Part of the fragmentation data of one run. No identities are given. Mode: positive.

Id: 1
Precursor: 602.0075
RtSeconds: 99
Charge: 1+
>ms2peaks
177.0244; 12 | 192.9982; 100 | 194.9964; 48 | 208.9722; 62 | 210.9704; 78 | 347.0359; 7

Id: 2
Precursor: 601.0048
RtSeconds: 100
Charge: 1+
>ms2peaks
177.0235; 4 | 192.9981; 100 | 193.0184; 3 | 208.9501; 5 | 208.9720; 84 | 210.9714; 3 | 270.7718; 3 | 343.9249; 3 | 347.0345; 6 | 369.3144; 3
384.9866; 3 | 541.5273; 4

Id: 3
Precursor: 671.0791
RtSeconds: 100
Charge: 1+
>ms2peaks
177.0244; 18 | 192.9983; 100 | 194.9968; 2 | 208.9722; 34 | 210.9706; 6 | 329.0227; 2 | 331.0595; 7 | 344.9978; 2 | 346.9957; 2 | 347.0337; 12
363.0072; 1 | 369.0150; 3

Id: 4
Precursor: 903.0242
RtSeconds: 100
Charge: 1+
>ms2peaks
88.9026; 2 | 115.0897; 2 | 192.9982; 20 | 208.9722; 100 | 209.9755; 2 | 210.9707; 10 | 222.9878; 21 | 344.9965; 3 | 347.0355; 2 | 363.0088; 4
378.9818; 3 | 662.7303; 2

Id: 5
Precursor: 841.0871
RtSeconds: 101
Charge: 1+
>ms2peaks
177.0243; 4 | 192.9982; 91 | 194.9969; 7 | 208.9721; 100 | 209.9751; 5 | 210.9705; 33 | 222.9884; 7 | 260.9986; 3 | 329.0241; 33 | 344.9984; 33
346.9958; 10 | 347.0356; 8 | 363.0084; 5 | 428.7860; 3

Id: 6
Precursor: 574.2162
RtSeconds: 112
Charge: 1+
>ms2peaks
85.0284; 1 | 86.0958; 3 | 102.0546; 4 | 103.0752; 2 | 104.0524; 34 | 113.0592; 2 | 118.0859; 1 | 131.0699; 12 | 132.1015; 4 | 133.0315; 50
136.0750; 2 | 145.0494; 1 | 149.0807; 3 | 150.0582; 100 | 163.0606; 1 | 163.0965; 2 | 165.0547; 3 | 293.2571; 1 | 306.7740; 1

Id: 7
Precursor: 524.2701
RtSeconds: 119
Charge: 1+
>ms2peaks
83.0854; 9 | 87.7286; 6 | 93.6058; 6 | 100.1115; 100 | 130.2051; 5 | 148.5112; 7 | 148.5221; 10 | 173.5134; 10

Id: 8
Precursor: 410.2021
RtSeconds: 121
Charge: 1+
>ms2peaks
118.0855; 100 | 131.0699; 7 | 164.8562; 5 | 354.2278; 6

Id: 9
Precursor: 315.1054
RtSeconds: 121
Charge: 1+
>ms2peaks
85.1200; 6 | 107.0488; 14 | 205.1600; 6 | 315.1046; 100

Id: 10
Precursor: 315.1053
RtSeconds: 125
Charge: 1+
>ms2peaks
84.0435; 4 | 100.9636; 5 | 107.0487; 11 | 153.0526; 4 | 315.1046; 100

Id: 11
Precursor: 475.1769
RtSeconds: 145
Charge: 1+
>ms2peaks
87.0547; 17 | 116.0345; 7 | 133.0601; 100 | 136.1765; 6 | 343.6641; 7 | 364.3217; 6 | 468.5337; 7

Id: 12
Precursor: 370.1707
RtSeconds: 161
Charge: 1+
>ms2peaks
86.0964; 100 | 132.1020; 60 | 208.0975; 3 | 287.0047; 1 | 327.8747; 1

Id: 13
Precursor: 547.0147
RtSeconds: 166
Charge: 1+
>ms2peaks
173.0017; 6 | 216.9915; 24 | 235.0022; 34 | 239.0126; 28 | 257.0242; 11 | 264.9912; 10 | 267.0078; 25 | 283.0027; 33 | 292.9874; 15 | 301.0136; 19
310.9975; 99 | 329.0082; 43 | 336.9768; 36 | 354.9875; 97 | 372.9978; 100 | 538.4631; 6 | 545.0828; 5

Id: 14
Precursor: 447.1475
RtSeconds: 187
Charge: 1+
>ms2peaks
285.0751; 35 | 315.1070; 10 | 384.6570; 6 | 447.1472; 100

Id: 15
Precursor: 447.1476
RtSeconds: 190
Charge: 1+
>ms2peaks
105.9228; 3 | 285.0744; 21 | 315.1046; 10 | 447.1464; 100

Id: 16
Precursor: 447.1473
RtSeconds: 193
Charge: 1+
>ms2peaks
268.3032; 2 | 285.0747; 14 | 315.1039; 10 | 405.2942; 2 | 447.1464; 100

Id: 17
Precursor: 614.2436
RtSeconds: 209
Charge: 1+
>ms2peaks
89.9550; 5 | 102.0893; 5 | 120.0802; 100 | 166.0858; 80

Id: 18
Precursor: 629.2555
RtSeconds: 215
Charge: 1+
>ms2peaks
146.0604; 7 | 188.0703; 100 | 205.0964; 10 | 424.0258; 4 | 440.8039; 4 | 626.3943; 4

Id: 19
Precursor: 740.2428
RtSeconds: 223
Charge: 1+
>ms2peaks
82.9583; 3 | 122.0267; 18 | 153.0544; 30 | 186.8468; 3 | 195.0651; 100 | 299.0369; 3 | 482.5277; 3 | 673.1120; 3

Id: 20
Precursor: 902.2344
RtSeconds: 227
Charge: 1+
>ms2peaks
185.9602; 7 | 211.9768; 7 | 215.9713; 13 | 220.0027; 11 | 221.9970; 10 | 223.9761; 5 | 244.0031; 33 | 256.0013; 6 | 257.0112; 10 | 258.0193; 13
262.0133; 19 | 270.0183; 32 | 274.0133; 8 | 275.9931; 10 | 287.9922; 34 | 288.0267; 7 | 289.0005; 5 | 298.0135; 100 | 316.0237; 10 | 328.0226; 8
346.0345; 81 | 347.0423; 33

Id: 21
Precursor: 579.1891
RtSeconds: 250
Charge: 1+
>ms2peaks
130.0628; 3 | 255.0643; 55 | 447.1456; 9 | 579.1889; 100

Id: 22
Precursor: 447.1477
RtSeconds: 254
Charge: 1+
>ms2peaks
112.1262; 4 | 123.1275; 4 | 285.0759; 32 | 315.1046; 10 | 447.1476; 100

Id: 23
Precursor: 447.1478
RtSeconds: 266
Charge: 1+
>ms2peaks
128.9458; 5 | 285.0755; 47 | 303.1148; 5 | 315.1036; 11 | 447.1475; 100

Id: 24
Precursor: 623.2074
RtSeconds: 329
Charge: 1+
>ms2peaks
146.0599; 9 | 188.0704; 100 | 205.0967; 6 | 275.1379; 3 | 299.0916; 11 | 397.1296; 3

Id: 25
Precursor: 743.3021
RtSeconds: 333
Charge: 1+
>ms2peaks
92.9612; 2 | 146.0598; 10 | 159.0916; 3 | 188.0706; 100 | 205.0972; 10 | 207.1608; 2 | 332.3707; 2 | 446.8150; 2 | 652.9436; 2

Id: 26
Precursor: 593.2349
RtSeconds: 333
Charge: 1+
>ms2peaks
85.9227; 2 | 144.0806; 2 | 146.0595; 10 | 152.9064; 2 | 155.0701; 7 | 188.0705; 100 | 193.8920; 2 | 205.0971; 10 | 227.0915; 15 | 269.0822; 5

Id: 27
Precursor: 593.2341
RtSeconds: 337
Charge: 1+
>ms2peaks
118.0650; 2 | 132.0814; 2 | 144.0805; 2 | 146.0599; 11 | 155.0700; 7 | 188.0705; 100 | 205.0972; 7 | 227.0912; 13 | 250.7246; 2 | 269.0804; 3
285.0773; 2 | 328.3082; 2 | 417.4270; 2

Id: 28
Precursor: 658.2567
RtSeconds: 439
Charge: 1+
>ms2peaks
102.8779; 1 | 127.0386; 5 | 133.8742; 2 | 136.0614; 25 | 145.0493; 3 | 148.0618; 2 | 165.1296; 2 | 197.0087; 2 | 202.1086; 21 | 220.1193; 100
220.1440; 4 | 268.1052; 2 | 352.1617; 4 | 526.2166; 11

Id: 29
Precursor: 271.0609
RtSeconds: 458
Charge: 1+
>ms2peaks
81.6970; 5 | 91.3820; 4 | 104.5386; 4 | 116.3258; 5 | 139.2328; 5 | 148.5115; 11 | 148.5224; 8 | 173.5078; 18 | 181.0317; 10 | 195.3383; 5
271.0602; 100

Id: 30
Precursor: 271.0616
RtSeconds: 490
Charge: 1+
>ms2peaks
121.0282; 9 | 149.0592; 8 | 164.9245; 4 | 181.0315; 26 | 271.0601; 100

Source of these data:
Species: Sorghum bicolor
Mass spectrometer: Orbitrap Fusion
Preparation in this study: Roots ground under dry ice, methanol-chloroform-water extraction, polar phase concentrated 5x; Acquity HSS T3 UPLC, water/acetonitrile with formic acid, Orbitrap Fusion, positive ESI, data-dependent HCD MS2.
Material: root
Strain: accession PI29
Method: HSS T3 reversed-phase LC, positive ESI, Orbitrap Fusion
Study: Sorghum Root Metabolomics
